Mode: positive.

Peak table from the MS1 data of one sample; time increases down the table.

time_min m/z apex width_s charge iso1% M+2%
5.46 141.965 3.8e1 16 - - -
5.47 392.263 3.4e1 3 - - -
5.49 128.954 4.6e1 10 - - -
5.50 175.156 3.8e1 4 - - -
5.50 833.246 6.4e1 3 - - -
5.51 963.278 3.1e1 3 - - -
5.52 790.148 3.2e1 3 - - -
5.52 158.008 2.6e1 16 - - -
5.53 775.207 2.7e1 2 - - -
5.54 714.212 6.4e1 3 - - -
5.54 759.225 5.7e1 4 1 48 -
5.54 671.213 5.2e1 4 - - -
5.55 716.195 3.4e1 5 - - -
5.56 557.173 6.1e1 4 - - -
5.56 593.204 2.0e1 3 - - -
5.56 835.280 6.8e1 3 - - -
5.56 145.935 1.7e1 6 - - -
5.56 620.233 1.7e1 2 - - -
5.57 141.962 3.6e1 6 - - -
5.57 595.301 2.9e1 2 - - -
5.60 145.939 2.1e1 7 - - -
5.60 155.000 1.7e1 3 - - -
5.61 715.193 3.0e1 4 - - -
5.62 743.232 2.3e1 5 - - -
5.63 169.985 1.9e1 5 - - -
5.64 491.118 3.4e1 4 - - -
5.64 721.236 2.2e1 4 - - -
5.64 159.967 1.6e1 3 - - -
5.67 186.962 4.9e1 20 - - -
5.67 772.262 2.6e1 4 - - -
5.67 437.166 1.8e1 4 - - -
5.68 859.197 2.2e1 3 - - -
5.69 405.134 4.9e1 5 - - -
5.69 323.149 1.8e1 2 - - -
5.70 111.986 2.2e1 11 - - -
5.70 327.135 1.9e1 3 - - -
5.72 580.150 3.6e1 7 - - -
5.72 711.202 2.3e1 3 - - -
5.74 916.472 1.9e1 3 - - -
5.77 332.086 1.8e1 3 - - -
5.78 330.085 3.0e1 4 - - -
5.80 666.228 4.6e1 3 - - -
5.80 271.194 4.5e1 4 - - -
5.81 635.287 1.7e1 3 - - -
5.82 169.980 1.6e1 8 - - -
5.83 831.184 3.2e1 4 - - -
5.83 759.214 2.3e1 4 - - -
5.83 177.058 1.6e1 6 - - -
5.87 141.964 5.1e1 12 - - -
5.89 775.213 5.2e1 3 - - -
5.89 115.967 1.6e1 5 - - -
5.90 139.043 4.3e1 3 - - -
5.90 233.992 1.8e1 4 - - -
5.91 121.030 2.3e1 4 - - -
5.92 527.158 2.9e1 4 - - -
5.93 358.144 4.3e1 4 - - -
5.93 689.215 3.9e1 5 - - -
5.93 341.141 3.1e1 4 - - -
5.94 829.298 1.6e1 6 - - -
5.95 1461.980 3.1e1 5 - - -
5.95 367.110 2.6e1 3 - - -
5.95 158.005 2.2e1 3 - - -
5.95 493.141 1.7e1 7 - - -
5.96 169.982 1.8e1 7 - - -
5.98 741.206 2.3e1 4 - - -
5.98 801.214 1.7e1 4 - - -
6.01 100.510 1.7e1 10 - - -
6.02 158.007 2.0e1 5 - - -
6.05 469.114 5.5e1 3 - - -
6.05 353.094 3.6e1 4 - - -
6.05 641.197 2.5e1 4 - - -
6.06 775.225 7.3e1 5 1 50 -
6.07 141.965 3.9e1 22 - - -
6.07 331.086 3.9e1 6 - - -
6.07 111.987 2.4e1 21 - - -
6.07 497.152 1.7e1 3 - - -
6.08 115.970 1.7e1 11 - - -
6.09 833.249 1.7e1 4 - - -
6.11 829.299 1.7e1 3 - - -
6.13 493.141 1.9e1 4 - - -
6.14 629.141 3.4e1 3 - - -
6.14 817.247 2.3e1 3 - - -
6.16 171.997 2.3e1 5 - - -
6.16 110.020 2.3e1 26 - - -
6.18 154.992 1.8e1 3 - - -
6.19 156.970 1.8e1 4 - - -
6.20 796.284 2.3e1 4 - - -
6.21 824.345 2.4e1 4 - - -
6.22 478.145 1.9e1 3 - - -
6.23 659.205 6.0e1 4 1 44 -
6.23 823.349 3.2e1 3 - - -
6.23 796.270 1.6e1 6 - - -
6.25 115.969 2.1e1 8 - - -
6.25 115.079 1.7e1 3 - - -
6.27 271.200 2.6e1 4 - - -
6.27 128.955 5.7e1 50 - - -
6.27 331.088 3.2e1 7 - - -
6.28 186.961 4.4e1 10 - - -
6.28 509.150 3.5e1 4 - - -
6.30 197.161 2.9e1 4 - - -
6.31 394.252 1.6e1 3 - - -
6.32 257.229 2.3e1 5 - - -
6.32 806.352 2.0e1 3 - - -
6.33 301.261 5.1e1 4 - - -
6.33 714.297 4.2e1 5 1 44 -
6.33 283.247 2.1e1 4 - - -
6.33 612.170 2.1e1 3 - - -
6.34 669.194 7.2e1 5 - - -
6.34 111.984 2.2e1 6 - - -
6.36 478.159 2.8e1 4 - - -
6.37 169.986 2.4e1 3 - - -
6.38 442.271 3.1e1 4 - - -
6.38 115.968 2.1e1 8 - - -
6.39 810.291 6.0e1 3 - - -
6.39 417.087 2.7e1 5 - - -
6.40 874.182 6.9e1 4 1 47 -
6.40 556.166 5.9e1 4 - - -
6.40 177.061 4.3e1 5 - - -
6.40 807.202 4.1e1 3 - - -
6.40 811.309 3.4e1 4 - - -
6.40 832.167 3.2e1 5 - - -
6.40 799.270 2.0e1 4 - - -
6.41 802.224 5.8e1 4 - - -
6.41 255.215 4.8e1 4 - - -
6.41 760.233 2.5e1 5 - - -
6.41 806.700 1.9e1 5 - - -
6.41 521.284 1.9e1 4 - - -
6.41 112.964 1.7e1 3 - - -
6.43 281.236 2.7e1 4 - - -
6.44 195.145 2.4e1 4 - - -
6.46 110.018 2.1e1 9 - - -
6.47 729.209 4.5e1 2 - - -
6.47 166.089 2.5e1 4 - - -
6.48 141.963 3.7e1 6 - - -
6.49 186.964 4.9e1 5 - - -
6.49 405.124 3.2e1 4 - - -
6.49 158.008 2.8e1 14 - - -
6.49 111.987 2.8e1 19 - - -
6.50 893.827 1.6e1 6 - - -
6.55 699.198 2.8e1 6 - - -
6.55 139.990 2.0e1 19 - - -
6.57 128.954 6.0e1 8 - - -
6.59 115.969 1.7e1 5 - - -
6.61 800.300 3.7e1 4 - - -
6.61 158.007 2.2e1 9 - - -
6.62 549.311 7.4e1 5 - - -
6.62 801.305 3.3e1 2 - - -
6.62 567.326 3.1e1 5 - - -
6.63 315.237 5.4e1 3 - - -
6.63 141.963 4.3e1 5 - - -
6.63 301.262 3.0e1 4 - - -
6.64 154.996 1.7e1 6 - - -
6.64 531.292 1.6e1 4 - - -
6.65 114.973 1.6e1 7 - - -
6.66 186.963 5.0e1 8 - - -
6.67 186.960 4.2e1 8 - - -
6.70 171.998 1.8e1 12 - - -
6.71 141.964 4.1e1 11 - - -
6.71 159.975 1.6e1 7 - - -
6.72 113.967 6.9e1 163 1 14 20
6.72 154.995 1.9e1 9 - - -
6.73 100.509 1.9e1 20 - - -
6.74 557.166 2.9e1 5 - - -
6.75 110.021 2.2e1 11 - - -
6.76 169.982 2.0e1 3 - - -
6.81 111.986 3.2e1 3 - - -
6.81 158.006 2.4e1 5 - - -
6.81 372.121 1.6e1 2 - - -
6.84 110.018 2.3e1 8 - - -
6.84 115.969 1.8e1 18 - - -
6.86 241.895 1.8e1 4 - - -
6.88 111.988 2.5e1 14 - - -
6.90 110.020 2.6e1 18 - - -
6.91 113.965 5.4e1 6 - - -
6.91 112.964 1.8e1 14 - - -
6.96 285.176 3.2e1 3 - - -
6.98 158.008 2.6e1 10 - - -
6.98 491.127 1.6e1 4 - - -
6.99 186.961 4.8e1 10 - - -
7.00 557.176 5.4e1 4 - - -
7.00 616.301 2.2e1 3 - - -
7.00 100.511 1.8e1 12 - - -
7.01 186.964 5.5e1 14 - - -
7.01 172.003 1.8e1 5 - - -
7.02 558.167 1.9e1 4 - - -
7.02 130.011 1.6e1 8 - - -
7.04 285.178 2.0e1 4 - - -
7.07 141.963 3.9e1 18 - - -
7.09 130.971 7.1e1 38 - - -
7.09 330.080 3.7e1 5 - - -
7.09 910.157 1.8e1 2 - - -
7.10 111.982 2.4e1 7 - - -
7.15 682.205 2.2e1 4 - - -
7.15 505.354 7.3e1 3 - - -
7.15 709.394 3.9e1 5 - - -
7.15 387.154 3.4e1 5 - - -
7.15 302.083 2.6e1 6 - - -
7.15 308.092 1.9e1 4 - - -
7.16 346.265 6.6e1 5 - - -
7.16 307.095 6.0e1 5 - - -
7.16 311.228 5.8e1 4 - - -
7.16 679.450 5.7e1 4 - - -
7.16 360.282 5.5e1 5 - - -
7.16 603.427 4.8e1 4 - - -
7.16 708.381 4.8e1 3 - - -
7.16 487.348 4.4e1 3 - - -
7.16 177.131 4.4e1 5 - - -
7.16 692.372 3.9e1 4 - - -
7.16 167.146 3.1e1 4 - - -
7.16 133.106 2.8e1 5 - - -
7.16 709.376 2.8e1 5 - - -
7.16 424.161 2.7e1 5 - - -
7.16 135.122 2.7e1 4 - - -
7.16 594.291 2.7e1 4 - - -
7.16 265.222 2.5e1 3 - - -
7.16 706.390 2.2e1 4 1 64 -
7.16 382.151 2.1e1 5 - - -
7.17 257.195 7.1e1 4 - - -
7.17 213.154 5.4e1 5 - - -
7.17 235.175 4.9e1 4 1 28 -
7.17 387.154 3.4e1 5 - - -
7.17 1091.512 3.4e1 3 - - -
7.17 135.120 3.3e1 3 - - -
7.17 719.375 2.0e1 3 - - -
7.17 171.106 2.0e1 3 - - -
7.18 159.121 5.0e1 5 - - -
7.18 475.351 1.6e1 4 - - -
7.19 557.173 4.9e1 4 - - -
7.20 315.241 1.9e1 3 - - -
7.22 297.229 3.8e1 5 - - -
7.23 661.290 3.4e1 4 - - -
7.23 675.236 2.8e1 4 - - -
7.24 139.989 1.8e1 9 - - -
7.25 141.962 4.0e1 4 - - -
7.26 115.968 2.1e1 9 - - -
7.30 529.168 2.7e1 6 - - -
7.30 169.983 1.9e1 12 - - -
7.35 186.959 4.7e1 8 - - -
7.36 158.005 2.3e1 3 - - -
7.39 139.989 1.6e1 7 - - -
7.40 141.962 3.7e1 3 - - -
7.42 186.962 5.6e1 16 - - -
7.42 111.987 2.7e1 17 - - -
7.42 473.136 2.4e1 3 - - -
7.43 130.970 6.3e1 24 - - -
7.47 111.983 2.3e1 10 - - -
7.48 169.986 2.3e1 5 - - -
7.49 141.965 4.1e1 15 - - -
7.50 154.993 2.0e1 5 - - -
7.51 158.010 2.4e1 7 - - -
7.52 110.020 2.2e1 9 - - -
7.52 555.149 2.1e1 4 - - -
7.52 100.510 1.8e1 24 - - -
7.53 147.121 6.8e1 4 - - -
7.53 323.085 5.1e1 4 - - -
7.53 283.068 3.7e1 3 - - -
7.53 238.072 2.8e1 5 - - -
7.53 114.973 1.7e1 6 - - -
7.53 323.091 6.9e1 4 1 27 -
7.56 612.299 3.9e1 4 1 38 -
7.57 525.147 2.7e1 2 - - -
7.59 1097.567 4.2e1 4 1 93 -
7.59 167.143 3.3e1 3 - - -
7.59 177.132 7.5e1 5 - - -
7.59 369.206 5.2e1 5 - - -
7.59 267.070 4.7e1 4 - - -
7.59 389.174 3.2e1 5 - - -
7.59 596.311 2.8e1 4 1 54 -
7.59 171.105 2.7e1 3 - - -
7.59 696.390 2.5e1 4 - - -
7.59 125.098 1.6e1 4 - - -
7.60 481.320 7.4e1 4 - - -
7.60 683.472 7.2e1 4 - - -
7.60 159.122 6.5e1 6 - - -
7.60 712.411 5.6e1 4 - - -
7.60 362.294 5.5e1 4 - - -
7.60 135.119 4.5e1 4 - - -
7.60 489.360 4.3e1 4 - - -
7.60 133.105 4.1e1 4 - - -
7.60 607.466 3.5e1 3 - - -
7.60 710.406 2.7e1 3 - - -
7.60 384.170 2.6e1 3 - - -
7.60 1044.644 2.4e1 4 - - -
7.60 283.246 2.1e1 4 - - -
7.60 151.118 2.1e1 6 - - -
7.60 722.413 1.8e1 4 - - -
7.61 257.232 4.0e1 3 - - -
7.61 882.486 3.5e1 5 1 80 -
7.62 482.316 2.2e1 4 - - -
7.64 115.965 1.7e1 10 - - -
7.65 269.177 5.4e1 3 - - -
7.67 598.322 4.7e1 4 - - -
7.67 599.327 3.8e1 3 - - -
7.67 600.318 1.9e1 5 - - -
7.69 487.241 6.7e1 3 - - -
7.70 137.136 7.5e1 5 - - -
7.70 749.312 6.8e1 3 - - -
7.70 452.228 6.6e1 4 - - -
7.70 135.121 6.0e1 5 - - -
7.70 133.106 5.9e1 3 - - -
7.70 752.324 4.4e1 3 1 55 -
7.70 121.105 4.3e1 5 - - -
7.70 237.150 4.1e1 5 - - -
7.70 310.101 3.7e1 4 - - -
7.70 105.072 3.4e1 4 - - -
7.70 1462.740 2.3e1 4 - - -
7.70 137.097 1.9e1 5 - - -
7.70 107.087 1.7e1 5 - - -
7.70 747.302 1.7e1 4 - - -
7.70 133.103 4.9e1 5 - - -
7.70 751.325 3.5e1 3 - - -
7.70 167.148 2.4e1 5 - - -
7.71 273.087 5.5e1 4 - - -
7.71 227.132 3.5e1 4 - - -
7.71 309.105 2.9e1 4 - - -
7.71 181.159 1.7e1 3 - - -
7.72 536.158 1.9e1 2 - - -
7.75 115.968 1.7e1 10 - - -
7.76 158.008 1.6e1 7 - - -
7.78 171.998 1.8e1 12 - - -
7.80 110.019 3.0e1 6 - - -
7.80 130.971 5.7e1 5 - - -
7.80 139.990 2.0e1 17 - - -
7.84 141.964 4.2e1 8 - - -
7.86 130.971 6.0e1 6 - - -
7.87 158.006 2.3e1 20 - - -
7.87 154.997 1.8e1 5 - - -
7.89 141.966 4.1e1 6 - - -
7.90 169.982 2.1e1 3 - - -
7.93 682.287 3.9e1 5 1 46 -
7.93 681.278 2.3e1 3 - - -
7.93 620.230 1.8e1 3 - - -
7.94 682.273 4.2e1 4 - - -
7.94 684.271 3.7e1 2 - - -
7.94 623.287 1.8e1 4 - - -
7.94 506.298 1.6e1 3 - - -
7.95 283.250 6.6e1 5 - - -
7.95 513.295 4.4e1 6 - - -
7.95 302.258 4.1e1 3 - - -
7.95 487.285 3.1e1 4 - - -
7.96 283.246 6.7e1 6 - - -
7.96 110.021 2.9e1 12 - - -
7.96 566.306 2.5e1 5 - - -
7.96 609.290 2.0e1 4 - - -
7.96 231.060 1.8e1 4 - - -
7.97 299.241 5.3e1 4 - - -
7.97 609.302 2.5e1 4 - - -
7.97 312.120 2.4e1 5 - - -
7.97 273.226 2.4e1 3 - - -
7.97 547.296 5.0e1 4 - - -
7.97 485.297 4.8e1 4 - - -
7.97 513.285 4.3e1 6 - - -
7.97 565.305 2.9e1 4 - - -
7.97 511.274 1.9e1 4 - - -
7.98 636.240 4.9e1 5 1 62 -
7.98 111.989 2.8e1 12 - - -
7.99 154.991 1.7e1 5 - - -
8.03 171.995 1.6e1 15 - - -
8.04 186.962 5.7e1 29 - - -
8.08 679.282 2.9e1 4 - - -
8.11 110.018 2.6e1 10 - - -
8.12 141.963 4.5e1 43 - - -
8.15 111.985 2.9e1 6 - - -
8.15 149.029 2.6e1 6 - - -
8.15 115.968 2.2e1 28 - - -
8.18 100.511 2.0e1 6 - - -
8.19 130.970 6.8e1 83 - - -
8.21 186.959 4.6e1 5 - - -
8.23 158.006 2.7e1 17 - - -
8.23 169.980 2.1e1 9 - - -
8.24 111.988 3.3e1 11 - - -
8.27 158.009 2.1e1 5 - - -
8.27 172.000 1.9e1 18 - - -
8.29 184.989 1.6e1 3 - - -
8.32 186.964 6.0e1 7 - - -
8.36 228.199 4.2e1 3 - - -
8.36 154.991 2.6e1 6 - - -
8.37 110.020 2.7e1 17 - - -
8.39 139.991 2.2e1 11 - - -
8.42 112.962 1.9e1 11 - - -
8.46 547.297 4.4e1 4 - - -
8.46 636.225 2.8e1 4 1 46 -
8.46 565.299 2.5e1 3 - - -
8.46 299.238 1.9e1 4 - - -
8.48 186.962 6.3e1 23 - - -
8.49 128.955 6.5e1 78 - - -
8.49 467.282 1.7e1 7 - - -
8.52 139.994 2.4e1 7 - - -
8.53 265.112 3.1e1 3 - - -
8.53 113.064 1.6e1 4 - - -
8.56 467.277 1.6e1 3 - - -
8.62 154.996 2.1e1 4 - - -
8.63 111.988 2.8e1 7 - - -
8.64 241.893 1.8e1 5 - - -
8.65 139.990 2.6e1 16 - - -
8.66 113.063 1.7e1 5 - - -
8.68 265.112 3.3e1 4 - - -
8.70 115.967 2.3e1 16 - - -
8.72 154.995 1.7e1 4 - - -
8.73 111.522 1.7e1 38 - - -
